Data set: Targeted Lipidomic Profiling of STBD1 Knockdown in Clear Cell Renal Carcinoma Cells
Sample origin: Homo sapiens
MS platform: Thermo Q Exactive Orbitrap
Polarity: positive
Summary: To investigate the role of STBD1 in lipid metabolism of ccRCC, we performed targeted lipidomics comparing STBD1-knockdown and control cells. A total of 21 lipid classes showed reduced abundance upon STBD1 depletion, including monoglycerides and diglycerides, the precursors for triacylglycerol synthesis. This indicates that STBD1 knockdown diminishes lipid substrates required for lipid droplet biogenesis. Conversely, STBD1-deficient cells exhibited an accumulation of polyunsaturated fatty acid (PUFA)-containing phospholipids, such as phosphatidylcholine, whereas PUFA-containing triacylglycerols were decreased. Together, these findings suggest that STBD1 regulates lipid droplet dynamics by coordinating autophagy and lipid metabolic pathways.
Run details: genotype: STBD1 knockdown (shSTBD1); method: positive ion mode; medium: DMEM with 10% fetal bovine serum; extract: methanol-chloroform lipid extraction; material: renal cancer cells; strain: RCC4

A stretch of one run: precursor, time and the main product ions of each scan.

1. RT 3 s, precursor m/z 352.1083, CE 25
ms2 <- data.frame(MZ = c(83.011, 102.128, 347.363),
  y = c(6, 100, 6))

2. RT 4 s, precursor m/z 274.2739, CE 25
ms2 <- data.frame(MZ = c(266.114, 274.274),
  y = c(2, 100))

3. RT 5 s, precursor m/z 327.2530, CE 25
ms2 <- data.frame(MZ = c(89.060, 109.102, 127.112, 133.086, 148.138, 157.924, 327.252),
  y = c(50, 55, 48, 41, 28, 27, 100))

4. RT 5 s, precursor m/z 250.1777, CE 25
ms2 <- data.frame(MZ = c(84.950, 153.847, 162.858, 192.985, 219.018, 250.179),
  y = c(8, 8, 7, 8, 7, 100))

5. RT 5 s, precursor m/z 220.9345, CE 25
ms2 <- data.frame(MZ = c(90.977, 97.482, 161.978, 176.596),
  y = c(100, 12, 9, 10))

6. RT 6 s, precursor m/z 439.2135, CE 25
ms2 <- data.frame(MZ = c(87.651, 88.113, 97.483, 102.128, 121.805, 129.286, 139.582, 149.727, 327.204),
  y = c(7, 33, 12, 100, 6, 5, 6, 5, 6))

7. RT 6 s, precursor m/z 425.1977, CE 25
ms2 <- data.frame(MZ = c(81.100, 88.113, 205.189, 220.935, 250.904, 357.289),
  y = c(35, 100, 41, 96, 41, 38))

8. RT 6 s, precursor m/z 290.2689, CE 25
ms2 <- data.frame(MZ = c(90.977, 91.089, 146.933, 242.248, 290.268),
  y = c(10, 5, 6, 21, 100))

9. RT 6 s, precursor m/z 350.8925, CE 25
ms2 <- data.frame(MZ = c(80.577, 81.071, 90.977, 96.623, 100.954),
  y = c(25, 23, 100, 26, 26))

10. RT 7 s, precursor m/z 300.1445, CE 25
ms2 <- data.frame(MZ = c(164.932, 178.192, 186.200, 202.216, 300.144),
  y = c(5, 6, 6, 5, 100))

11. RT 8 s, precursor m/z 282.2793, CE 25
ms2 <- data.frame(MZ = c(83.086, 97.103, 169.051, 200.203, 282.279),
  y = c(38, 29, 30, 39, 100))

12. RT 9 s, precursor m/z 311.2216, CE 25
ms2 <- data.frame(MZ = c(92.903, 118.137, 157.894, 177.813),
  y = c(89, 100, 91, 92))

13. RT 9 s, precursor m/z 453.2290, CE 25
ms2 <- data.frame(MZ = c(97.481, 102.128, 316.869),
  y = c(5, 100, 4))

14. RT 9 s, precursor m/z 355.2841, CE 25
ms2 <- data.frame(MZ = c(77.357, 97.102, 97.482, 109.102, 109.156, 355.284),
  y = c(28, 36, 57, 27, 28, 100))

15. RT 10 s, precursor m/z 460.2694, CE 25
ms2 <- data.frame(MZ = c(97.481, 98.866, 119.086, 171.607, 450.266),
  y = c(35, 25, 100, 26, 28))

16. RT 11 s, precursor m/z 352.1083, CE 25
ms2 <- data.frame(MZ = c(102.128, 112.928, 132.001, 183.029, 224.042),
  y = c(100, 6, 6, 6, 8))

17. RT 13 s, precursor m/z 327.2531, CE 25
ms2 <- data.frame(MZ = c(81.071, 89.060, 109.102, 111.844, 127.112, 146.824, 324.984, 327.252),
  y = c(48, 58, 43, 33, 42, 34, 38, 100))

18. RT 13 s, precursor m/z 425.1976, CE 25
ms2 <- data.frame(MZ = c(82.042, 88.113, 90.977, 100.018, 112.975, 220.935, 288.923),
  y = c(38, 70, 100, 32, 33, 81, 78))

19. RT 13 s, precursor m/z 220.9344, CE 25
ms2 <- data.frame(MZ = c(90.977, 97.481, 97.486, 195.211),
  y = c(100, 12, 8, 9))

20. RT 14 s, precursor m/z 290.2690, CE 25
ms2 <- data.frame(MZ = c(90.949, 90.977, 242.248, 290.268),
  y = c(5, 8, 20, 100))

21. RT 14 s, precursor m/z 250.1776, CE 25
ms2 <- data.frame(MZ = c(87.890, 111.903, 241.988, 242.781, 250.179),
  y = c(8, 7, 10, 8, 100))

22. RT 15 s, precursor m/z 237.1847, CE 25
ms2 <- data.frame(MZ = c(109.101, 237.184),
  y = c(62, 100))

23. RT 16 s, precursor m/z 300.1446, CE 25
ms2 <- data.frame(MZ = c(92.303, 123.595, 141.235, 147.971, 289.760, 300.144),
  y = c(5, 5, 6, 6, 6, 100))

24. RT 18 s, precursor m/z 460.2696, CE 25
ms2 <- data.frame(MZ = c(91.364, 97.481, 118.312, 119.086, 135.081, 235.787, 259.496, 262.545),
  y = c(40, 65, 46, 100, 47, 42, 39, 42))

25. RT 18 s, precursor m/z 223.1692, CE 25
ms2 <- data.frame(MZ = c(121.103, 150.900, 164.931, 171.223, 223.169),
  y = c(45, 43, 69, 49, 100))

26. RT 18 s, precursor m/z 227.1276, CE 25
ms2 <- data.frame(MZ = c(90.977, 107.086, 122.894, 213.975, 227.126),
  y = c(100, 7, 6, 9, 8))

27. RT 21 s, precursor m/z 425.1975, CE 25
ms2 <- data.frame(MZ = c(88.113, 90.977, 102.128, 117.039, 220.935, 246.294),
  y = c(100, 76, 41, 30, 63, 35))

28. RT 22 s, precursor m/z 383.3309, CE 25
ms2 <- data.frame(MZ = c(85.940, 124.121, 146.846, 173.922, 383.330),
  y = c(7, 6, 6, 6, 100))

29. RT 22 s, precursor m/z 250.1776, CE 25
ms2 <- data.frame(MZ = c(105.949, 241.987, 250.178),
  y = c(11, 11, 100))

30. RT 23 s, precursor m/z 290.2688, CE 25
ms2 <- data.frame(MZ = c(84.968, 105.076, 123.974, 170.957, 194.187, 239.882, 242.248, 290.269),
  y = c(5, 6, 6, 6, 6, 7, 8, 100))

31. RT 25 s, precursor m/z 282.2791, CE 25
ms2 <- data.frame(MZ = c(83.086, 95.086, 96.091, 169.021, 230.260, 276.978, 282.279),
  y = c(26, 23, 18, 19, 19, 19, 100))

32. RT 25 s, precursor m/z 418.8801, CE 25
ms2 <- data.frame(MZ = c(90.977, 97.484, 282.905, 288.181),
  y = c(100, 72, 70, 53))

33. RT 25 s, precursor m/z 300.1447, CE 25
ms2 <- data.frame(MZ = c(81.762, 97.479, 97.484, 156.925, 300.145),
  y = c(5, 8, 9, 5, 100))

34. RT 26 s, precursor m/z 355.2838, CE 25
ms2 <- data.frame(MZ = c(89.913, 98.857, 191.221, 355.282),
  y = c(35, 34, 42, 100))

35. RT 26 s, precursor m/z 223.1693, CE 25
ms2 <- data.frame(MZ = c(95.086, 164.931, 223.168),
  y = c(71, 88, 100))

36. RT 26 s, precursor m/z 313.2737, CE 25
ms2 <- data.frame(MZ = c(81.071, 95.086, 151.111, 166.138, 186.912, 206.144, 244.872, 313.272),
  y = c(66, 73, 49, 57, 100, 57, 80, 81))

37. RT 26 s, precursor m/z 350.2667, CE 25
ms2 <- data.frame(MZ = c(90.977, 114.904, 285.977, 300.752, 304.261, 350.265),
  y = c(76, 30, 32, 32, 100, 72))

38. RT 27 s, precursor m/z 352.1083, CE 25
ms2 <- data.frame(MZ = c(98.125, 102.128, 161.813, 281.747, 313.100),
  y = c(8, 100, 8, 8, 8))

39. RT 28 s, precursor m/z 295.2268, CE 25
ms2 <- data.frame(MZ = c(164.920, 248.884, 266.892, 277.216, 295.226),
  y = c(84, 31, 100, 39, 80))

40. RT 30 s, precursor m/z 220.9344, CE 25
ms2 <- data.frame(MZ = c(75.111, 86.982, 90.977, 94.998, 184.021, 219.047),
  y = c(4, 5, 100, 5, 6, 6))

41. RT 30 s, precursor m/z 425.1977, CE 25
ms2 <- data.frame(MZ = c(88.113, 90.977, 180.981, 220.934, 289.727, 341.722, 369.941),
  y = c(100, 43, 31, 51, 24, 23, 27))

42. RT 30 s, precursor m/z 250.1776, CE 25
ms2 <- data.frame(MZ = c(241.988, 250.178),
  y = c(17, 100))

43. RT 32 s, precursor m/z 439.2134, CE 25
ms2 <- data.frame(MZ = c(83.713, 88.113, 97.480, 97.485, 102.128, 172.617, 188.266, 189.576),
  y = c(5, 37, 7, 8, 100, 5, 5, 5))

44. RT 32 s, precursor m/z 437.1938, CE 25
ms2 <- data.frame(MZ = c(90.953, 161.016, 188.211, 264.986, 437.193),
  y = c(8, 8, 9, 9, 100))

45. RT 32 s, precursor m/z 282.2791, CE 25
ms2 <- data.frame(MZ = c(82.973, 127.166, 237.149, 255.311, 282.279),
  y = c(21, 22, 25, 28, 100))

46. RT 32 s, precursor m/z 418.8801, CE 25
ms2 <- data.frame(MZ = c(90.752, 90.977, 96.509, 97.482, 98.620, 131.391, 220.933, 282.906),
  y = c(35, 60, 42, 100, 45, 44, 44, 51))

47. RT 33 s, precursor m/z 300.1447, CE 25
ms2 <- data.frame(MZ = c(79.905, 99.868, 114.944, 246.979, 300.144),
  y = c(6, 6, 7, 6, 100))

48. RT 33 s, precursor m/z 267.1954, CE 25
ms2 <- data.frame(MZ = c(104.060, 246.225, 256.045, 267.195),
  y = c(36, 44, 37, 100))

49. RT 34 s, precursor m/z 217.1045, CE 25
ms2 <- data.frame(MZ = c(80.948, 105.854, 214.927, 217.105),
  y = c(9, 3, 3, 100))

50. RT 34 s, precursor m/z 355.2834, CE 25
ms2 <- data.frame(MZ = c(90.976, 223.777, 252.908, 355.282),
  y = c(43, 45, 43, 100))

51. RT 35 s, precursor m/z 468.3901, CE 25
ms2 <- data.frame(MZ = c(133.086, 134.863, 367.203, 413.064),
  y = c(100, 81, 90, 81))

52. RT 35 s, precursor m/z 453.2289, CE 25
ms2 <- data.frame(MZ = c(97.484, 102.128, 316.871),
  y = c(5, 100, 5))

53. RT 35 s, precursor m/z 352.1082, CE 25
ms2 <- data.frame(MZ = c(102.128, 200.000, 332.338, 333.132, 342.990),
  y = c(100, 7, 8, 8, 7))

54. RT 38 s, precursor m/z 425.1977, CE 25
ms2 <- data.frame(MZ = c(88.113, 90.977, 102.128, 203.185, 220.935, 263.825, 288.920, 294.923, 377.929),
  y = c(92, 43, 60, 26, 100, 25, 45, 27, 27))

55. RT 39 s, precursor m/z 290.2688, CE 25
ms2 <- data.frame(MZ = c(90.977, 170.875, 242.247, 290.268),
  y = c(6, 7, 19, 100))

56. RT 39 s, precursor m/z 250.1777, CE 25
ms2 <- data.frame(MZ = c(164.931, 199.044, 232.207, 241.988, 250.178),
  y = c(12, 8, 8, 16, 100))

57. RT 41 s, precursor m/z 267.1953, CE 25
ms2 <- data.frame(MZ = c(98.985, 146.958, 164.930, 267.195),
  y = c(50, 37, 45, 100))

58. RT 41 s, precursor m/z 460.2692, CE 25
ms2 <- data.frame(MZ = c(88.484, 97.479, 97.484, 119.086, 136.260, 145.592, 161.562, 214.465, 265.550, 315.314, 319.487, 377.427),
  y = c(26, 35, 43, 100, 25, 26, 24, 27, 29, 26, 27, 28))

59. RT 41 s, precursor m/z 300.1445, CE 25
ms2 <- data.frame(MZ = c(110.126, 118.150, 217.269, 271.131, 275.282, 300.145),
  y = c(6, 6, 5, 6, 6, 100))

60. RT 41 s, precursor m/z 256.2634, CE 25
ms2 <- data.frame(MZ = c(84.674, 88.076, 97.483, 127.461, 256.263),
  y = c(7, 11, 14, 8, 100))

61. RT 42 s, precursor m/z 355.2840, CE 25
ms2 <- data.frame(MZ = c(109.102, 306.711, 313.853, 355.283),
  y = c(64, 32, 31, 100))

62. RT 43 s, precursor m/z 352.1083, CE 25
ms2 <- data.frame(MZ = c(80.948, 97.483, 102.128),
  y = c(4, 5, 100))

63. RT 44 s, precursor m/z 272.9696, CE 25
ms2 <- data.frame(MZ = c(97.485, 122.525, 188.649, 199.017, 232.602),
  y = c(57, 43, 52, 100, 43))

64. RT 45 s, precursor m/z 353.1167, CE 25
ms2 <- data.frame(MZ = c(89.060, 160.043, 174.058, 250.171, 250.197, 280.108, 293.203, 309.127),
  y = c(9, 36, 32, 8, 40, 9, 100, 18))

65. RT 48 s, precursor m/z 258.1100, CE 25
ms2 <- data.frame(MZ = c(86.097, 104.108, 125.000, 184.074, 258.110),
  y = c(3, 100, 5, 6, 27))

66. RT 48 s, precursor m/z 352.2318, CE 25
ms2 <- data.frame(MZ = c(80.949, 90.977, 226.045, 249.194, 292.200, 352.232),
  y = c(2, 2, 7, 19, 59, 100))

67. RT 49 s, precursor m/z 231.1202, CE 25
ms2 <- data.frame(MZ = c(86.097, 171.063, 231.120),
  y = c(1, 1, 100))

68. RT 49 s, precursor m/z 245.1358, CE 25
ms2 <- data.frame(MZ = c(86.097, 245.136),
  y = c(1, 100))

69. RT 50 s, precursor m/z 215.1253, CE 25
ms2 <- data.frame(MZ = c(215.084, 215.092, 215.126, 215.169),
  y = c(1, 1, 100, 1))

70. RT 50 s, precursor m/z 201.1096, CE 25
ms2 <- data.frame(MZ = c(81.070, 88.076, 89.080, 102.092, 103.095, 201.110),
  y = c(1, 1, 1, 1, 1, 100))

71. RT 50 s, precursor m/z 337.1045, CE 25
ms2 <- data.frame(MZ = c(101.060, 170.212, 211.054, 322.108, 337.104),
  y = c(6, 5, 5, 5, 100))

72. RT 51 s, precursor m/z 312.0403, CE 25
ms2 <- data.frame(MZ = c(176.008, 176.066),
  y = c(3, 100))

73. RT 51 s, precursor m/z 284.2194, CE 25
ms2 <- data.frame(MZ = c(152.057, 284.220),
  y = c(1, 100))

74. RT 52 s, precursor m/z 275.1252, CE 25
ms2 <- data.frame(MZ = c(255.083, 264.327, 268.113, 275.125),
  y = c(2, 1, 2, 100))
